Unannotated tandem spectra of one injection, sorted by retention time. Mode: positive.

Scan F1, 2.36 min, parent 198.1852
82.060 / 77,
83.119 / 385,
86.062 / 131,
95.117 / 168,
97.045 / 524,
98.083 / 80,
107.127 / 301,
109.079 / 79,
111.007 / 134,
114.157 / 215,
121.001 / 254,
123.115 / 64,
125.138 / 105,
133.130 / 59,
135.066 / 199,
137.112 / 117,
138.113 / 153,
139.135 / 101,
140.907 / 63,
142.174 / 66,
151.068 / 105,
152.121 / 174,
155.945 / 352,
156.853 / 999,
161.101 / 343,
162.156 / 79,
163.147 / 61,
169.925 / 66

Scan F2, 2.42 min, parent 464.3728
279.086 / 416,
292.982 / 403,
304.943 / 146,
317.290 / 157,
320.000 / 244,
326.865 / 348,
328.733 / 340,
333.842 / 341,
334.966 / 160,
338.719 / 441,
358.198 / 105,
366.903 / 546,
375.030 / 152,
379.029 / 158,
383.894 / 217,
384.826 / 489,
389.781 / 902,
391.327 / 682,
396.831 / 283,
404.754 / 212,
406.372 / 180,
417.956 / 259,
418.983 / 999,
422.048 / 125,
423.777 / 977,
426.669 / 281,
427.798 / 500,
428.842 / 298

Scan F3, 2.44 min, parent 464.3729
149.084 / 184,
181.168 / 112,
263.282 / 150,
277.052 / 51,
285.128 / 67,
294.293 / 106,
327.866 / 95,
333.277 / 115,
335.704 / 83,
336.887 / 100,
338.750 / 171,
351.046 / 269,
357.868 / 437,
366.750 / 36,
375.846 / 398,
384.777 / 72,
390.998 / 418,
404.388 / 95,
409.948 / 121,
414.123 / 59,
417.861 / 545,
423.501 / 999,
425.833 / 35,
427.779 / 401,
428.331 / 150,
434.788 / 96,
441.504 / 96,
446.323 / 196

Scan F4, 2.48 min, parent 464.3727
148.959 / 49,
279.206 / 31,
280.947 / 29,
318.032 / 42,
332.917 / 63,
337.658 / 84,
338.906 / 152,
340.860 / 50,
365.662 / 79,
373.870 / 76,
383.316 / 101,
384.904 / 113,
391.010 / 301,
397.039 / 58,
403.778 / 38,
404.663 / 254,
405.865 / 37,
407.789 / 85,
417.873 / 214,
418.662 / 223,
419.324 / 313,
420.707 / 24,
423.401 / 999,
425.781 / 87,
429.093 / 86,
430.196 / 33,
437.791 / 59,
440.500 / 26

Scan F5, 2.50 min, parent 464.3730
276.295 / 29,
337.970 / 150,
338.957 / 47,
351.055 / 110,
353.073 / 50,
358.306 / 41,
365.885 / 31,
366.767 / 80,
373.865 / 84,
384.861 / 45,
386.806 / 89,
390.419 / 246,
390.926 / 97,
404.792 / 75,
417.809 / 531,
418.713 / 20,
420.423 / 75,
422.164 / 169,
422.688 / 999,
423.693 / 636,
425.045 / 40,
425.814 / 113,
427.686 / 212,
428.783 / 109,
440.682 / 90

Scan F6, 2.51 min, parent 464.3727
317.251 / 25,
318.775 / 30,
320.917 / 33,
328.775 / 25,
349.030 / 78,
358.838 / 69,
363.039 / 21,
366.791 / 60,
372.969 / 62,
391.103 / 114,
399.369 / 28,
409.751 / 47,
417.783 / 170,
418.878 / 222,
419.951 / 31,
422.658 / 999,
423.727 / 476,
428.878 / 128

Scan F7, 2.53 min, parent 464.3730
177.128 / 20,
222.868 / 24,
278.884 / 21,
300.828 / 50,
317.238 / 41,
328.912 / 80,
337.790 / 31,
338.864 / 36,
360.709 / 47,
367.034 / 29,
385.843 / 117,
389.959 / 38,
391.148 / 225,
395.904 / 60,
404.945 / 71,
405.883 / 31,
418.852 / 86,
420.672 / 35,
422.749 / 999,
423.673 / 467,
428.205 / 68,
428.773 / 117,
439.531 / 27

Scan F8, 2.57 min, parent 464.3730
290.825 / 70,
316.664 / 87,
336.850 / 50,
338.900 / 98,
344.867 / 56,
349.008 / 215,
366.907 / 216,
374.038 / 64,
383.919 / 124,
384.461 / 53,
386.705 / 72,
390.980 / 522,
391.703 / 53,
398.819 / 139,
400.861 / 60,
401.829 / 96,
403.008 / 92,
405.745 / 430,
416.110 / 47,
417.851 / 406,
418.817 / 94,
420.752 / 62,
423.183 / 93,
423.731 / 999,
425.908 / 183,
428.162 / 86,
435.400 / 95,
438.656 / 96

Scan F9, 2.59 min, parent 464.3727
282.782 / 81,
318.841 / 75,
335.392 / 57,
337.168 / 121,
338.664 / 91,
341.901 / 79,
348.947 / 58,
356.960 / 79,
366.976 / 237,
374.692 / 68,
376.799 / 49,
379.894 / 107,
380.832 / 95,
384.923 / 226,
386.993 / 96,
391.215 / 187,
417.341 / 371,
417.937 / 171,
418.827 / 500,
421.662 / 134,
422.681 / 999,
423.518 / 415,
426.694 / 130,
427.801 / 400,
429.895 / 131,
432.927 / 138,
433.865 / 51,
444.732 / 180

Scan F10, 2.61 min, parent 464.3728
209.112 / 32,
286.084 / 40,
302.951 / 38,
306.791 / 49,
311.040 / 58,
327.736 / 63,
333.081 / 67,
338.712 / 36,
346.764 / 67,
350.874 / 50,
356.011 / 86,
366.961 / 37,
373.708 / 37,
377.922 / 71,
383.664 / 125,
390.980 / 129,
395.779 / 29,
401.797 / 108,
405.014 / 57,
405.720 / 94,
417.872 / 234,
418.894 / 178,
422.666 / 999,
423.662 / 659,
427.282 / 40,
427.844 / 165,
430.833 / 42,
440.457 / 109

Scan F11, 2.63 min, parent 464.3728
148.822 / 151,
259.867 / 107,
279.201 / 195,
283.119 / 102,
284.875 / 138,
319.035 / 450,
326.953 / 119,
335.876 / 134,
337.039 / 180,
337.921 / 113,
338.808 / 166,
365.715 / 115,
385.796 / 114,
391.039 / 999,
392.051 / 355,
392.715 / 122,
396.427 / 368,
399.709 / 117,
402.693 / 129,
404.786 / 495,
417.856 / 452,
418.872 / 643,
426.664 / 230,
427.773 / 718,
428.686 / 542,
429.200 / 100,
430.048 / 112,
440.474 / 193

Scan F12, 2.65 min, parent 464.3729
280.859 / 30,
308.813 / 72,
317.336 / 145,
318.936 / 112,
334.333 / 55,
335.697 / 69,
339.113 / 73,
349.219 / 44,
365.791 / 61,
375.755 / 101,
384.832 / 43,
388.121 / 46,
390.881 / 485,
399.199 / 51,
404.739 / 205,
408.859 / 47,
417.790 / 213,
418.881 / 388,
420.107 / 33,
420.739 / 150,
422.150 / 204,
422.650 / 999,
423.703 / 329,
425.885 / 43,
428.881 / 47,
440.817 / 81,
441.507 / 60,
445.696 / 75

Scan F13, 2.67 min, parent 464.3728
278.874 / 184,
280.964 / 55,
316.950 / 89,
326.948 / 40,
328.794 / 26,
337.830 / 64,
339.862 / 24,
349.718 / 82,
365.215 / 36,
374.843 / 121,
375.380 / 29,
391.081 / 227,
392.959 / 80,
407.031 / 39,
417.027 / 59,
417.932 / 89,
418.784 / 367,
419.417 / 25,
421.964 / 251,
422.737 / 999,
423.658 / 494,
425.771 / 74,
427.707 / 159,
428.915 / 227,
431.318 / 119,
439.955 / 29,
440.949 / 31

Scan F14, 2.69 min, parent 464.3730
238.870 / 130,
262.005 / 123,
273.866 / 107,
278.783 / 109,
302.930 / 285,
318.826 / 665,
325.876 / 129,
334.888 / 440,
335.958 / 347,
339.030 / 104,
355.914 / 197,
374.833 / 151,
382.857 / 99,
384.753 / 155,
390.191 / 256,
391.078 / 441,
399.004 / 239,
404.722 / 309,
407.778 / 155,
410.028 / 158,
417.936 / 999,
418.956 / 589,
425.751 / 115,
427.715 / 363,
429.002 / 96,
430.229 / 178,
435.973 / 148,
446.865 / 215

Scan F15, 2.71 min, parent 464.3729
314.973 / 84,
317.129 / 40,
318.802 / 170,
319.317 / 95,
329.916 / 89,
330.952 / 53,
333.702 / 42,
335.838 / 100,
336.794 / 58,
337.782 / 42,
338.792 / 81,
355.122 / 58,
387.085 / 85,
390.968 / 524,
394.905 / 70,
395.844 / 84,
400.906 / 65,
404.857 / 44,
417.827 / 332,
418.684 / 222,
419.656 / 93,
421.490 / 85,
422.666 / 999,
423.652 / 335,
427.941 / 57,
428.504 / 428,
436.147 / 81,
436.794 / 47

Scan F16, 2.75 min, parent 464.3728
148.883 / 28,
167.210 / 58,
279.129 / 54,
280.964 / 47,
314.737 / 50,
318.963 / 31,
333.775 / 43,
334.807 / 83,
345.037 / 28,
363.801 / 53,
365.696 / 63,
374.674 / 62,
383.838 / 55,
390.416 / 72,
391.188 / 82,
399.698 / 57,
405.044 / 53,
407.212 / 48,
417.657 / 138,
418.204 / 74,
418.883 / 486,
421.842 / 667,
422.684 / 999,
423.711 / 531,
425.819 / 114,
427.800 / 480,
428.763 / 276,
440.304 / 51

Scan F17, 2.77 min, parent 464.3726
149.108 / 34,
217.865 / 29,
283.056 / 146,
305.866 / 46,
318.876 / 203,
327.692 / 41,
335.024 / 100,
337.971 / 147,
339.030 / 41,
344.284 / 34,
344.949 / 62,
351.118 / 35,
375.226 / 151,
379.029 / 30,
390.848 / 270,
395.870 / 63,
399.874 / 21,
404.751 / 75,
406.220 / 93,
416.974 / 129,
417.847 / 168,
418.930 / 380,
422.658 / 999,
423.662 / 624,
429.338 / 72,
435.442 / 32,
435.955 / 81,
440.925 / 66

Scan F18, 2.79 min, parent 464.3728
240.858 / 155,
260.784 / 114,
278.960 / 999,
282.999 / 339,
304.952 / 118,
317.160 / 230,
334.745 / 433,
337.399 / 190,
341.011 / 251,
346.109 / 131,
346.839 / 211,
365.946 / 140,
371.868 / 121,
372.943 / 203,
373.726 / 307,
375.703 / 361,
383.798 / 203,
385.009 / 275,
391.004 / 704,
391.667 / 250,
407.170 / 500,
416.774 / 400,
417.669 / 552,
418.194 / 155,
418.849 / 986,
427.783 / 707,
433.950 / 148,
440.499 / 170

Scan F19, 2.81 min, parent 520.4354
236.128 / 56,
324.917 / 21,
358.864 / 65,
374.764 / 143,
375.801 / 38,
379.277 / 63,
380.791 / 33,
391.707 / 54,
392.795 / 45,
394.705 / 61,
396.789 / 41,
413.137 / 999,
414.456 / 134,
432.793 / 154,
437.761 / 103,
442.809 / 45,
451.543 / 70,
460.872 / 34,
473.797 / 291,
474.778 / 433,
475.844 / 126,
478.586 / 549,
482.140 / 115,
491.839 / 89,
501.868 / 37

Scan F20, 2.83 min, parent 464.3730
262.917 / 34,
278.963 / 71,
308.196 / 83,
317.196 / 106,
318.727 / 440,
329.714 / 69,
333.896 / 121,
349.917 / 22,
373.777 / 53,
384.829 / 107,
390.795 / 586,
391.370 / 158,
395.793 / 91,
396.781 / 96,
404.839 / 319,
410.321 / 160,
416.707 / 43,
417.725 / 878,
418.501 / 478,
419.116 / 59,
421.035 / 102,
422.208 / 108,
422.710 / 999,
425.793 / 124,
427.256 / 207,
427.841 / 599,
428.861 / 49,
434.432 / 168

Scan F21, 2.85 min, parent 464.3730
260.221 / 63,
278.942 / 71,
281.082 / 91,
318.857 / 375,
324.874 / 120,
326.956 / 84,
334.768 / 187,
337.750 / 24,
346.703 / 67,
371.750 / 38,
375.083 / 25,
390.308 / 62,
390.937 / 526,
396.000 / 22,
400.035 / 41,
416.992 / 320,
417.788 / 616,
418.652 / 548,
419.912 / 105,
420.802 / 68,
422.705 / 999,
423.685 / 504,
425.031 / 61,
425.749 / 245,
427.825 / 412,
428.954 / 80,
441.715 / 39,
445.730 / 128

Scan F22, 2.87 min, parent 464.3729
305.120 / 85,
319.101 / 356,
327.122 / 89,
327.784 / 138,
329.012 / 154,
335.003 / 81,
343.696 / 148,
350.782 / 193,
357.216 / 65,
358.245 / 166,
373.783 / 101,
390.854 / 736,
403.866 / 79,
404.807 / 305,
409.864 / 59,
417.807 / 595,
418.458 / 95,
419.019 / 294,
421.274 / 93,
422.487 / 999,
423.103 / 379,
423.962 / 400,
425.717 / 342,
426.899 / 122,
427.738 / 239,
428.689 / 379,
435.374 / 408,
445.030 / 102

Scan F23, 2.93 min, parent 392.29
149.023 / 999,
150.033 / 60,
167.027 / 227,
278.927 / 194,
279.942 / 21

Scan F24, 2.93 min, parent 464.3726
292.116 / 99,
313.942 / 67,
316.988 / 139,
319.035 / 53,
323.136 / 49,
327.918 / 142,
328.784 / 157,
329.716 / 151,
334.883 / 61,
337.864 / 73,
351.047 / 106,
365.043 / 99,
369.027 / 99,
384.785 / 73,
390.755 / 999,
395.345 / 118,
397.019 / 187,
405.933 / 219,
417.031 / 566,
417.934 / 302,
418.701 / 616,
420.789 / 74,
423.379 / 54,
423.982 / 145,
427.882 / 262,
429.398 / 129,
436.781 / 111,
443.225 / 63

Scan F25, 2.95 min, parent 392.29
149.009 / 999,
149.988 / 60,
166.973 / 249,
278.923 / 198,
279.949 / 25

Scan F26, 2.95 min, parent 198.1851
66.994 / 87,
72.094 / 84,
81.033 / 324,
83.101 / 389,
93.129 / 160,
95.091 / 277,
97.067 / 458,
100.062 / 203,
107.121 / 226,
111.135 / 194,
121.057 / 161,
123.148 / 54,
125.039 / 169,
128.090 / 139,
129.165 / 47,
135.053 / 104,
139.144 / 54,
151.118 / 96,
152.113 / 245,
155.005 / 141,
155.989 / 603,
156.889 / 999,
157.947 / 120,
161.024 / 213,
171.136 / 63

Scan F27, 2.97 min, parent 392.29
148.971 / 999,
149.990 / 57,
166.974 / 227,
278.890 / 189,
279.969 / 24

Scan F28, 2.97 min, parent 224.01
88.942 / 31,
149.011 / 105,
151.010 / 26,
177.082 / 78,
178.037 / 102,
181.999 / 73,
182.847 / 999,
183.936 / 21,
195.204 / 25

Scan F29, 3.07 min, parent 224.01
149.059 / 114,
151.172 / 23,
164.892 / 37,
177.136 / 75,
177.984 / 80,
179.028 / 40,
181.092 / 38,
181.908 / 111,
182.933 / 999,
183.899 / 53,
195.169 / 34,
196.844 / 21,
200.944 / 33

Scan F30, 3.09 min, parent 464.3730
161.109 / 83,
282.871 / 136,
309.781 / 85,
315.708 / 59,
316.964 / 210,
318.983 / 999,
334.704 / 177,
335.702 / 68,
336.709 / 150,
337.864 / 364,
345.789 / 86,
348.039 / 50,
389.871 / 93,
390.775 / 578,
396.929 / 455,
402.763 / 219,
416.895 / 764,
417.774 / 200,
418.852 / 738,
421.012 / 435,
422.704 / 978,
423.259 / 308,
423.818 / 488,
425.700 / 295,
427.961 / 160,
429.026 / 257,
435.655 / 170,
440.659 / 396

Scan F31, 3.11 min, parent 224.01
149.063 / 116,
165.041 / 26,
177.088 / 69,
178.072 / 133,
179.001 / 29,
180.125 / 32,
181.038 / 24,
181.999 / 135,
182.931 / 999,
184.000 / 32,
188.853 / 29,
194.218 / 34,
195.169 / 35,
200.769 / 30

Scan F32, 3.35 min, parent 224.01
89.030 / 22,
149.172 / 122,
151.126 / 24,
163.167 / 21,
177.075 / 46,
178.100 / 129,
181.988 / 108,
182.924 / 999,
183.914 / 60,
195.159 / 37,
200.971 / 53

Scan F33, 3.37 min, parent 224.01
148.915 / 128,
151.116 / 34,
162.923 / 40,
177.011 / 71,
178.005 / 129,
178.936 / 25,
180.915 / 21,
181.958 / 88,
182.893 / 999,
183.961 / 68,
195.086 / 34

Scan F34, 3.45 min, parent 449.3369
170.111 / 47,
257.857 / 38,
264.044 / 56,
298.110 / 34,
304.036 / 362,
331.856 / 44,
340.869 / 51,
344.865 / 47,
350.114 / 66,
358.972 / 46,
367.785 / 47,
376.082 / 61,
380.991 / 56,
387.809 / 36,
394.192 / 46,
401.853 / 63,
402.377 / 55,
402.985 / 607,
403.731 / 356,
405.691 / 75,
406.797 / 79,
407.656 / 999,
408.400 / 143,
408.986 / 538,
410.280 / 96,
413.333 / 58,
415.670 / 128,
428.387 / 35

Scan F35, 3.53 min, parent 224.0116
149.063 / 104,
163.065 / 25,
177.088 / 41,
177.936 / 102,
179.001 / 45,
181.080 / 27,
182.023 / 72,
182.864 / 999,
184.060 / 33,
195.190 / 48,
200.860 / 33

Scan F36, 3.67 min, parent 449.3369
282.913 / 103,
295.186 / 159,
301.905 / 191,
302.788 / 188,
315.890 / 84,
318.890 / 73,
322.957 / 96,
342.191 / 57,
343.086 / 95,
361.339 / 71,
368.865 / 187,
369.411 / 102,
373.905 / 80,
379.918 / 105,
385.757 / 71,
387.444 / 55,
388.801 / 88,
390.656 / 128,
401.075 / 154,
401.885 / 246,
402.791 / 999,
403.822 / 359,
404.676 / 85,
406.783 / 89,
408.209 / 118,
408.786 / 496,
411.117 / 300,
412.247 / 454

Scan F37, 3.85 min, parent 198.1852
79.094 / 112,
83.098 / 261,
97.002 / 306,
99.073 / 53,
100.125 / 194,
107.111 / 202,
114.141 / 106,
119.066 / 43,
121.120 / 196,
122.114 / 89,
123.131 / 60,
124.025 / 48,
125.108 / 96,
138.110 / 96,
151.179 / 135,
151.999 / 122,
153.118 / 52,
154.099 / 120,
155.153 / 141,
155.968 / 787,
156.953 / 999,
157.818 / 129,
161.141 / 138,
163.164 / 62

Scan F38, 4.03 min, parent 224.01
149.086 / 100,
177.017 / 56,
177.930 / 86,
181.031 / 24,
182.070 / 102,
182.920 / 999,
183.915 / 73,
194.924 / 25

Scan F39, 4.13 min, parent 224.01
149.059 / 116,
151.166 / 24,
163.069 / 41,
176.970 / 105,
178.098 / 44,
181.966 / 85,
182.960 / 999,
183.968 / 39,
195.227 / 26,
200.824 / 41

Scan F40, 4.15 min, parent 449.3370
285.120 / 86,
298.887 / 352,
303.016 / 733,
304.950 / 89,
312.874 / 51,
318.880 / 311,
341.714 / 77,
350.691 / 60,
353.005 / 127,
355.748 / 97,
376.709 / 68,
379.929 / 151,
380.784 / 64,
400.290 / 108,
401.771 / 538,
402.803 / 999,
403.855 / 332,
404.768 / 146,
405.961 / 151,
406.980 / 364,
407.872 / 778,
408.711 / 758,
411.271 / 217,
411.914 / 86,
413.382 / 143,
414.090 / 232,
419.085 / 208,
420.698 / 389

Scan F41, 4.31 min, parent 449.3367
236.824 / 58,
258.934 / 56,
281.288 / 54,
283.289 / 42,
298.867 / 37,
299.726 / 77,
301.027 / 70,
301.878 / 82,
303.102 / 443,
313.745 / 40,
314.985 / 69,
360.800 / 93,
363.066 / 122,
367.134 / 36,
375.715 / 44,
376.738 / 104,
382.804 / 40,
384.094 / 73,
387.957 / 71,
401.954 / 262,
402.734 / 768,
403.800 / 514,
406.812 / 108,
407.737 / 999,
408.700 / 160,
411.347 / 242,
412.747 / 108,
420.956 / 52

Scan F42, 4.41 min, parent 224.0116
149.121 / 120,
177.013 / 55,
177.989 / 74,
179.003 / 24,
181.036 / 38,
182.068 / 123,
182.907 / 999,
183.879 / 62,
186.960 / 21,
195.011 / 34,
200.985 / 33

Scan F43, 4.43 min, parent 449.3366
180.993 / 51,
237.249 / 41,
265.204 / 38,
287.711 / 36,
298.882 / 288,
300.834 / 221,
301.964 / 403,
302.930 / 410,
303.787 / 60,
308.227 / 111,
309.277 / 77,
318.990 / 153,
321.334 / 99,
362.753 / 66,
375.017 / 96,
375.732 / 73,
379.859 / 35,
399.974 / 199,
401.801 / 585,
402.759 / 999,
403.822 / 650,
406.875 / 228,
407.772 / 699,
408.810 / 322,
412.078 / 63,
412.835 / 193,
413.909 / 86,
420.702 / 33

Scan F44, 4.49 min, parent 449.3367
279.163 / 65,
282.752 / 159,
287.062 / 112,
292.785 / 66,
296.146 / 111,
298.812 / 83,
302.749 / 657,
303.894 / 305,
304.926 / 178,
318.936 / 178,
320.330 / 97,
328.139 / 116,
330.824 / 68,
357.110 / 72,
362.993 / 129,
376.159 / 299,
380.851 / 127,
387.924 / 96,
391.180 / 278,
402.682 / 999,
403.872 / 578,
407.047 / 179,
407.675 / 919,
410.946 / 138,
411.465 / 127,
412.031 / 92,
413.916 / 76,
420.803 / 190

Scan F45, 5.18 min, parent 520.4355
208.995 / 139,
221.262 / 212,
281.129 / 40,
306.974 / 149,
363.780 / 58,
366.966 / 55,
367.875 / 37,
368.808 / 93,
374.697 / 39,
383.830 / 97,
394.154 / 79,
413.426 / 999,
414.284 / 729,
447.369 / 47,
447.873 / 43,
451.896 / 92,
457.239 / 70,
457.942 / 48,
463.276 / 286,
473.819 / 262,
474.827 / 696,
475.892 / 40,
476.521 / 92,
477.380 / 194,
478.792 / 299,
479.660 / 191,
484.528 / 54,
492.300 / 61

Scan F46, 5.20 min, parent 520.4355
280.886 / 21,
316.864 / 32,
353.836 / 50,
374.030 / 47,
374.909 / 91,
381.915 / 114,
408.121 / 53,
413.240 / 999,
414.276 / 313,
415.042 / 37,
419.966 / 69,
432.800 / 31,
444.801 / 64,
451.952 / 23,
455.990 / 74,
458.916 / 46,
460.922 / 45,
473.276 / 79,
473.886 / 165,
474.962 / 166,
475.825 / 77,
478.765 / 64,
482.862 / 132,
483.866 / 82,
489.710 / 29,
491.200 / 51,
491.923 / 62,
492.879 / 37

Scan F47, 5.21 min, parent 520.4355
306.785 / 46,
334.809 / 75,
355.808 / 108,
371.026 / 23,
372.957 / 30,
375.013 / 172,
384.947 / 37,
390.951 / 26,
398.046 / 23,
413.279 / 999,
414.230 / 215,
430.229 / 63,
444.936 / 179,
448.781 / 101,
461.874 / 150,
473.714 / 567,
474.805 / 329,
475.872 / 37,
477.911 / 101,
478.713 / 360,
479.760 / 85,
496.510 / 54

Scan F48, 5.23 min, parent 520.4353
228.893 / 86,
281.132 / 53,
322.872 / 35,
367.044 / 91,
373.877 / 181,
374.746 / 163,
382.780 / 36,
384.831 / 79,
399.957 / 34,
411.872 / 47,
413.194 / 999,
414.353 / 283,
430.776 / 41,
434.010 / 67,
434.944 / 50,
439.793 / 58,
445.470 / 40,
447.139 / 164,
451.750 / 130,
456.151 / 98,
460.345 / 129,
465.532 / 41,
471.968 / 129,
473.869 / 379,
475.173 / 86,
477.995 / 60,
478.842 / 146,
492.789 / 58

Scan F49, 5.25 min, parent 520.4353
281.204 / 48,
318.866 / 31,
333.845 / 44,
341.209 / 57,
367.928 / 56,
375.151 / 51,
377.883 / 97,
384.888 / 21,
390.030 / 42,
392.780 / 50,
393.665 / 61,
403.695 / 27,
413.197 / 999,
414.174 / 395,
429.790 / 36,
446.467 / 97,
451.278 / 31,
454.698 / 68,
455.871 / 67,
458.873 / 20,
461.870 / 54,
473.710 / 331,
474.727 / 411,
477.815 / 73,
479.846 / 148,
485.197 / 28,
488.057 / 110

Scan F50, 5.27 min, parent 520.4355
304.987 / 106,
372.840 / 49,
373.912 / 97,
378.668 / 58,
381.754 / 46,
391.296 / 44,
391.959 / 65,
402.831 / 306,
412.054 / 81,
413.273 / 999,
414.267 / 396,
416.078 / 83,
416.876 / 37,
429.403 / 65,
447.675 / 67,
448.717 / 54,
452.127 / 144,
473.366 / 55,
473.912 / 486,
474.884 / 376,
476.657 / 68,
478.492 / 402,
479.039 / 75,
479.785 / 154,
483.920 / 63,
491.750 / 92,
502.615 / 38,
509.364 / 100

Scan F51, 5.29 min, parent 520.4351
235.160 / 110,
276.035 / 87,
282.047 / 43,
345.113 / 82,
350.715 / 74,
371.193 / 145,
373.030 / 108,
374.906 / 118,
375.684 / 157,
384.890 / 136,
392.697 / 114,
402.791 / 54,
413.222 / 869,
414.283 / 860,
414.940 / 62,
430.683 / 254,
431.759 / 232,
447.037 / 101,
448.024 / 499,
452.957 / 219,
459.556 / 50,
460.988 / 109,
461.863 / 46,
469.857 / 70,
473.033 / 70,
473.913 / 879,
474.836 / 999,
492.776 / 65

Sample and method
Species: Thalassiosira pseudonana
Acquired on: Thermo Scientific LTQ FT Ultra
Study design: The study characterizes dissolved organic matter produced by the diatom Thalassiosira pseudonana using untargeted metabolomics. It profiles both intracellular (endo) and extracellular (exo) metabolites.
Extract: 90:10 water:acetonitrile
Method: reverse phase LC, LTQ FT Ultra, ESI positive
Project: MetaboLights MTBLS144 - GNPS Dissolved organic matter produced by Thalassiosira pseudonana
Keywords: Thalassiosira pseudonana
